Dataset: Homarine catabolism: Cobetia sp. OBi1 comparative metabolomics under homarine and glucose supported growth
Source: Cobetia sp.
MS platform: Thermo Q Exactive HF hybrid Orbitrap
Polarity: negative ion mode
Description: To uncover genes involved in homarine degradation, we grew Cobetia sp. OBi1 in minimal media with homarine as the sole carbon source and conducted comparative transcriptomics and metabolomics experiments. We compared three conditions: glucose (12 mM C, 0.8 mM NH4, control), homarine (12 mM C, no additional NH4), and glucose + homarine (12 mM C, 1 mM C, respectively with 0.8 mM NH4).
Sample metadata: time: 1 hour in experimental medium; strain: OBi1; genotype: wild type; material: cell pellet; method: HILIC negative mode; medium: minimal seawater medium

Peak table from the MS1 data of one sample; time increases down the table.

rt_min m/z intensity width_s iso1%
8.97 88.987 3.3e4 31 -
8.98 251.077 1.1e5 15 -
8.98 197.022 4.6e4 14 -
9.00 96.921 1.5e5 9 -
9.03 249.098 1.6e5 14 -
9.03 196.065 1.3e5 69 -
9.03 386.103 4.4e4 27 -
9.03 187.037 3.9e4 16 -
9.03 152.883 3.2e4 38 -
9.03 406.902 3.1e4 8 -
9.05 114.055 1.2e5 16 -
9.07 145.051 2.6e5 9 -
9.07 474.173 2.4e5 14 25
9.07 92.024 2.0e5 27 -
9.07 131.035 1.7e5 8 -
9.07 130.040 1.6e5 9 -
9.07 134.035 1.2e5 28 -
9.07 133.051 1.2e5 9 -
9.07 159.067 1.2e5 24 -
9.07 171.066 1.1e5 18 -
9.07 122.035 9.6e4 10 -
9.07 90.009 8.7e4 5 -
9.07 93.008 7.8e4 17 -
9.07 116.024 5.4e4 13 -
9.07 69.008 4.9e4 25 -
9.07 160.051 4.5e4 5 -
9.07 84.019 4.2e4 14 -
9.07 172.062 4.1e4 14 -
9.07 138.066 4.1e4 12 -
9.07 146.035 3.9e4 12 -
9.07 132.885 3.7e4 23 -
9.07 149.046 3.5e4 12 -
9.07 200.094 3.3e4 7 -
9.07 119.024 3.2e4 11 -
9.08 198.954 8.4e4 33 -
9.08 121.099 4.6e4 17 -
9.10 96.921 1.4e5 8 -
9.10 128.891 7.2e4 40 -
9.11 136.051 9.6e4 11 -
9.11 65.997 6.0e4 7 -
9.11 146.071 4.4e4 17 -
9.11 326.047 3.3e4 12 -
9.13 232.925 2.6e5 38 -
9.13 412.091 1.2e5 17 -
9.13 414.088 9.5e4 15 -
9.13 216.088 8.8e4 17 -
9.13 364.889 5.6e4 36 -
9.13 116.003 5.6e4 22 -
9.13 177.077 3.8e4 31 -
9.13 118.000 3.6e4 19 -
9.13 155.026 3.4e4 16 -
9.15 105.018 2.7e5 18 -
9.15 677.287 6.7e4 18 -
9.15 214.082 4.7e4 7 -
9.15 641.310 4.3e4 18 -
9.15 248.080 3.3e4 15 -
9.16 187.097 1.4e5 17 -
9.18 233.924 5.0e4 17 -
9.18 322.049 4.4e4 13 -
9.18 196.801 4.1e4 52 -
9.19 150.041 1.1e5 14 -
9.19 376.119 6.7e4 13 -
9.19 234.921 4.1e4 21 -
9.19 179.056 4.1e4 13 -
9.21 114.935 1.7e5 5 -
9.21 194.803 6.5e4 56 -
9.21 286.073 3.9e4 17 -
9.22 180.066 1.1e5 19 -
9.22 99.008 4.1e4 80 -
9.24 96.921 1.3e5 6 -
9.24 268.902 4.9e4 8 -
9.24 227.122 4.2e4 13 -
9.25 130.995 1.2e5 44 -
9.25 252.942 7.5e4 31 -
9.25 127.942 4.7e4 24 -
9.25 178.054 3.1e4 15 -
9.25 200.931 3.0e4 14 -
9.27 91.966 5.2e4 18 -
9.27 601.153 4.2e4 17 -
9.27 319.241 3.5e4 10 -
9.27 99.925 3.4e4 32 -
9.28 204.087 1.8e5 13 -
9.28 96.921 1.4e5 5 -
9.28 178.949 3.6e4 12 -
9.28 473.283 3.5e4 16 -
9.28 254.939 3.1e4 34 -
9.31 171.029 5.5e4 15 -
9.33 108.919 6.3e4 19 -
9.34 464.986 5.4e4 16 -
9.34 460.136 4.5e4 6 -
9.34 97.019 3.6e4 14 -
9.36 175.072 9.5e4 17 -
9.36 96.951 8.5e4 12 -
9.39 135.894 1.7e5 84 -
9.39 127.896 4.8e4 11 -
9.41 227.123 7.0e4 6 -
9.42 62.984 6.7e4 36 -
9.42 137.891 6.5e4 24 -
9.42 520.055 6.0e4 17 -
9.42 98.984 4.0e4 27 -
9.44 160.841 2.8e5 5 -
9.44 250.049 2.3e5 24 -
9.44 93.020 1.2e5 9 -
9.44 108.901 1.2e5 69 -
9.44 165.019 9.1e4 21 -
9.44 138.859 6.8e4 51 -
9.44 61.036 3.7e4 30 -
9.45 210.059 9.6e4 11 -
9.45 98.011 4.5e4 10 -
9.47 114.935 2.4e5 24 -
9.47 112.985 2.4e5 40 -
9.47 675.220 1.2e5 10 -
9.47 115.087 1.1e5 15 -
9.47 227.118 8.9e4 16 -
9.47 61.017 8.1e4 12 -
9.47 661.225 7.3e4 15 -
9.47 520.075 6.6e4 21 -
9.47 319.097 5.9e4 8 -
9.47 97.217 4.0e4 24 -
9.47 346.872 4.0e4 6 -
9.48 204.062 1.7e5 16 -
9.48 255.021 8.8e4 10 -
9.50 180.037 1.0e5 15 -
9.50 677.217 1.0e5 13 -
9.50 249.055 9.2e4 20 -
9.51 216.020 2.5e5 16 -
9.51 178.040 2.5e5 16 -
9.51 143.073 2.0e5 17 -
9.51 161.081 1.2e5 17 -
9.51 63.991 1.1e5 37 -
9.51 196.057 1.1e5 15 -
9.51 96.985 9.3e4 26 -
9.51 143.066 7.9e4 12 -
9.51 252.081 6.5e4 9 -
9.51 141.190 5.3e4 9 -
9.53 91.029 2.2e5 4 -
9.53 120.056 2.2e5 5 -
9.53 130.040 2.1e5 4 -
9.53 131.035 2.1e5 7 -
9.53 133.051 1.7e5 8 -
9.53 65.013 1.7e5 5 -
9.53 134.035 1.7e5 5 -
9.53 121.051 1.6e5 16 -
9.53 122.035 1.6e5 4 -
9.53 160.074 1.5e5 15 -
9.53 118.040 1.5e5 11 -
9.53 163.061 1.4e5 5 -
9.53 148.051 1.4e5 12 -
9.53 171.067 1.3e5 5 -
9.53 141.501 1.2e5 15 -
9.53 186.078 1.2e5 5 -
9.53 140.632 1.2e5 13 -
9.53 110.035 1.1e5 8 -
9.53 124.051 1.1e5 10 -
9.53 65.997 7.8e4 10 -
9.53 249.062 7.0e4 17 -
9.53 99.055 6.6e4 17 -
9.53 361.091 5.0e4 14 -
9.54 201.022 1.3e5 17 -
9.54 257.939 9.2e4 28 -
9.56 82.971 2.4e5 51 -
9.56 663.223 8.2e4 15 -
9.56 287.054 6.5e4 7 -
9.57 96.921 1.4e5 8 -
9.57 96.951 1.0e5 20 -
9.57 103.998 1.0e5 16 -
9.57 96.987 6.3e4 7 -
9.57 162.838 5.3e4 24 -
9.57 135.029 5.2e4 9 -
9.57 172.007 4.8e4 19 -
9.59 207.051 2.8e5 16 -
9.59 225.017 1.5e5 14 -
9.59 61.998 4.5e4 10 -
9.60 141.098 1.3e5 8 -
9.60 250.977 1.2e5 15 -
9.60 110.898 8.7e4 41 -
9.63 305.977 5.4e4 13 -
9.63 252.974 4.6e4 10 -
9.65 217.119 4.8e4 19 -
9.65 116.003 4.7e4 13 -
9.65 358.980 4.3e4 7 -
9.65 157.097 3.8e4 6 -
9.65 291.210 3.4e4 14 -
9.66 409.986 7.4e4 13 -
9.66 331.480 5.2e4 9 -
9.66 321.131 4.7e4 9 -
9.66 180.946 4.5e4 6 -
9.66 466.984 4.5e4 12 -
9.66 357.982 3.9e4 5 -
9.66 191.056 3.3e4 17 -
9.66 99.925 3.0e4 10 -
9.68 112.985 2.6e5 20 -
9.68 91.966 1.1e5 12 -
9.68 464.986 1.0e5 15 -
9.68 127.942 1.0e5 10 -
9.68 299.986 8.4e4 15 -
9.68 178.949 7.1e4 11 -
9.68 110.916 5.8e4 15 -
9.68 176.952 5.2e4 10 -
9.68 411.983 4.2e4 7 -
